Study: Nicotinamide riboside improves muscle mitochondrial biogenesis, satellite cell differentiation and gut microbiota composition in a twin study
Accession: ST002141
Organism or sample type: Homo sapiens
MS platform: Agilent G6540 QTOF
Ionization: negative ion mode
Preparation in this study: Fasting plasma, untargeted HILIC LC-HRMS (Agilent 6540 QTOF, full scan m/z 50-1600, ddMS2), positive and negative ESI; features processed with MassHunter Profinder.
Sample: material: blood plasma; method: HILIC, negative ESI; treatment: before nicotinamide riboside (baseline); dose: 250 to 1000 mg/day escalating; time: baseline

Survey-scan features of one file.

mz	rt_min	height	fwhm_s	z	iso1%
627.000	11.77	1.1e3	35	-	-
855.006	11.77	1.0e3	24	-	-
320.998	11.77	1.0e3	8	-	-
224.998	11.77	9.0e2	9	-	-
939.010	11.77	8.7e2	42	-	-
640.996	11.78	1.2e3	21	-	-
316.991	11.78	1.2e3	8	-	-
617.003	11.78	1.2e3	10	-	-
364.993	11.78	1.0e3	8	-	-
837.004	11.79	9.9e2	48	-	-
280.987	11.79	9.7e2	8	-	-
919.008	11.79	8.7e2	12	-	-
284.995	11.80	1.1e3	10	-	-
330.992	11.80	9.9e2	6	-	-
283.001	11.80	9.7e2	9	-	-
291.000	11.80	9.6e2	6	-	-
743.007	11.80	9.1e2	12	-	-
576.996	11.81	1.3e3	15	-	-
805.003	11.81	1.0e3	42	-	-
951.011	11.81	9.7e2	47	-	-
889.010	11.81	9.3e2	10	-	-
655.000	11.82	1.3e3	59	-	-
274.991	11.82	1.1e3	7	-	-
857.000	11.82	9.0e2	14	-	-
670.997	11.82	8.9e2	8	-	-
222.998	11.82	8.7e2	15	-	-
436.995	11.83	1.3e3	26	-	-
420.993	11.83	1.3e3	10	-	-
813.005	11.83	1.2e3	79	-	-
246.981	11.83	1.1e3	4	-	-
803.002	11.83	1.0e3	20	-	-
238.995	11.83	9.9e2	51	-	-
322.996	11.83	9.9e2	4	-	-
328.994	11.83	9.5e2	26	-	-
622.994	11.84	1.2e3	10	-	-
853.008	11.84	1.1e3	62	-	-
759.001	11.84	1.1e3	18	-	-
861.006	11.84	1.0e3	18	-	-
947.009	11.84	8.9e2	66	-	-
288.999	11.84	8.4e2	4	-	-
292.989	11.85	1.2e3	9	-	-
352.995	11.85	1.2e3	19	-	-
336.996	11.85	1.2e3	8	-	-
620.995	11.85	1.2e3	6	-	-
801.005	11.85	1.1e3	32	-	-
1021.007	11.85	9.4e2	8	-	-
945.007	11.85	8.6e2	44	-	-
366.997	11.86	1.1e3	5	-	-
847.005	11.86	1.0e3	37	-	-
863.005	11.86	9.5e2	20	-	-
773.003	11.87	9.9e2	39	-	-
286.986	11.87	9.7e2	4	-	-
168.991	11.87	8.4e2	10	-	-
306.997	11.88	1.3e3	15	-	-
623.002	11.88	1.3e3	6	-	-
672.997	11.88	1.1e3	17	-	-
378.999	11.88	1.1e3	3	-	-
819.004	11.88	1.1e3	41	-	-
373.001	11.88	1.1e3	19	-	-
807.003	11.88	1.0e3	35	-	-
825.004	11.88	9.4e2	56	-	-
897.006	11.88	8.5e2	70	-	-
961.011	11.88	8.2e2	24	-	-
931.008	11.88	8.1e2	61	-	-
278.989	11.89	1.2e3	19	-	-
770.996	11.89	1.1e3	6	-	-
590.992	11.89	1.1e3	9	-	-
795.001	11.89	1.1e3	60	-	-
653.004	11.89	1.1e3	7	-	-
206.991	11.89	9.2e2	21	-	-
242.987	11.89	9.1e2	12	-	-
918.998	11.89	8.1e2	9	-	-
402.991	11.90	1.2e3	7	-	-
867.008	11.90	9.4e2	35	-	-
865.008	11.90	8.8e2	27	-	-
422.995	11.92	1.2e3	12	-	-
645.002	11.92	1.2e3	31	-	-
791.003	11.92	9.7e2	18	-	-
889.001	11.92	9.2e2	6	-	-
752.994	11.93	1.1e3	4	-	-
706.999	11.93	1.1e3	21	-	-
779.002	11.93	1.0e3	24	-	-
692.995	11.93	1.0e3	7	-	-
364.989	11.93	9.4e2	9	-	-
1127.016	11.93	8.9e2	9	-	-
921.007	11.93	8.9e2	52	-	-
817.006	11.93	8.2e2	29	-	-
462.994	11.94	1.3e3	16	-	-
725.002	11.94	1.3e3	30	-	-
647.002	11.95	1.2e3	29	-	-
639.009	11.95	1.1e3	6	1	44
703.006	11.95	1.0e3	10	-	-
841.006	11.95	9.9e2	45	-	-
1019.011	11.95	8.4e2	35	-	-
960.998	11.95	8.4e2	7	-	-
272.999	11.95	8.1e2	10	-	-
400.995	11.96	1.2e3	6	-	-
330.996	11.96	1.1e3	10	-	-
622.996	11.96	9.9e2	6	-	-
780.997	11.96	8.9e2	12	-	-
